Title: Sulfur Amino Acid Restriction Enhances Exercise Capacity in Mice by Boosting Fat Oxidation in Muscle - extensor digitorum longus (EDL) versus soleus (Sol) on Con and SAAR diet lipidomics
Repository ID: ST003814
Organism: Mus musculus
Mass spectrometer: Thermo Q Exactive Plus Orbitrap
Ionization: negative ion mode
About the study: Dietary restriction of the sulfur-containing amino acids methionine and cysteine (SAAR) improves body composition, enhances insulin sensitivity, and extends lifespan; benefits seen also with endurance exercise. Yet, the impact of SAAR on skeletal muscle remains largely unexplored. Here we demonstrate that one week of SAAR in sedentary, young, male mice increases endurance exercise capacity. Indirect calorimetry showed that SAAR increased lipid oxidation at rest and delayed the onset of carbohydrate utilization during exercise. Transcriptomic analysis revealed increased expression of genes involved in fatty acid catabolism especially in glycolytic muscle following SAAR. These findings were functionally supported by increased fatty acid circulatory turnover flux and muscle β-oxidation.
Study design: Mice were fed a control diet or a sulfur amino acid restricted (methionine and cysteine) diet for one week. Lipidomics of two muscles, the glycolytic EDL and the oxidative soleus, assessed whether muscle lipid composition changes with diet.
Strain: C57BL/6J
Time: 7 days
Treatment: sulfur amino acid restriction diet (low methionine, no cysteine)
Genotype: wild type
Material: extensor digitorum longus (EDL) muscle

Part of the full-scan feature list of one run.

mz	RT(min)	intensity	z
421.405	13.99	3.2e5	-
597.328	13.99	3.1e5	1
972.592	13.99	3.1e5	1
223.028	13.99	3.0e5	-
716.300	13.99	2.1e5	-
717.571	13.99	1.9e5	-
733.565	13.99	1.8e5	1
594.510	13.99	1.8e5	-
752.580	13.99	1.8e5	-
659.549	13.99	1.5e5	-
204.904	13.99	1.3e5	-
675.628	13.99	1.1e5	-
689.646	13.99	9.9e4	-
277.144	13.99	9.7e4	-
650.619	13.99	9.3e4	-
533.421	14.01	5.8e5	1
843.542	14.01	3.1e5	1
793.627	14.01	2.9e5	1
803.612	14.01	2.8e5	-
465.431	14.01	2.0e5	-
815.562	14.01	1.9e5	-
777.527	14.01	1.7e5	-
949.767	14.01	1.4e5	-
239.060	14.01	1.4e5	-
777.590	14.01	1.2e5	-
893.563	14.01	1.1e5	-
853.579	14.04	2.6e5	-
865.793	14.04	2.0e5	-
815.337	14.04	1.5e5	-
756.554	14.04	1.0e5	-
744.287	14.04	9.8e4	-
615.441	14.06	5.2e5	-
709.430	14.06	5.1e5	1
825.503	14.06	4.5e5	1
745.408	14.06	3.7e5	1
746.641	14.06	3.6e5	-
601.428	14.06	3.6e5	1
593.588	14.06	2.5e5	1
869.560	14.06	2.2e5	-
327.233	14.06	2.2e5	-
991.490	14.06	1.8e5	-
948.593	14.08	7.5e5	1
871.620	14.08	7.0e5	1
748.328	14.08	6.6e5	1
749.616	14.08	5.4e5	1
705.506	14.08	3.6e5	-
867.413	14.08	2.6e5	1
825.635	14.08	2.4e5	1
952.582	14.08	2.4e5	1
460.330	14.08	2.4e5	-
501.415	14.08	2.0e5	-
888.618	14.08	1.7e5	-
578.559	14.08	1.7e5	-
765.194	14.08	1.5e5	-
439.379	14.08	1.4e5	-
862.431	14.08	1.3e5	-
790.329	14.08	1.2e5	-
845.552	14.08	1.1e5	-
676.279	14.10	8.4e5	1
476.275	14.10	7.0e5	1
496.282	14.10	6.1e5	1
700.919	14.10	5.7e5	1
761.815	14.10	5.3e5	-
715.569	14.10	3.5e5	-
765.568	14.10	3.0e5	1
699.713	14.10	2.9e5	-
857.592	14.10	2.1e5	-
940.606	14.10	2.0e5	1
556.301	14.10	1.7e5	-
820.509	14.10	1.6e5	-
540.271	14.10	1.4e5	-
863.434	14.10	1.2e5	-
609.584	14.10	9.6e4	-
818.636	14.10	9.2e4	-
704.299	14.13	7.5e5	1
720.497	14.13	4.3e5	1
732.496	14.13	4.0e5	1
896.540	14.13	2.2e5	-
456.270	14.13	2.2e5	-
536.295	14.13	1.6e5	-
760.301	14.13	1.5e5	-
700.745	14.13	1.3e5	-
560.279	14.13	1.2e5	-
847.486	14.13	1.1e5	-
456.087	14.15	4.2e5	1
561.525	14.15	3.5e5	1
758.614	14.15	1.7e5	-
777.696	14.15	1.1e5	-
862.539	14.17	7.1e5	1
818.546	14.17	3.0e5	1
793.297	14.17	2.6e5	-
828.574	14.17	1.8e5	-
665.968	14.17	1.2e5	-
856.548	14.17	1.1e5	-
843.382	14.17	9.9e4	-
499.472	14.17	9.7e4	-
820.465	14.17	8.4e4	-
768.531	14.20	7.8e5	1
718.539	14.20	5.2e5	-
778.560	14.20	4.2e5	1
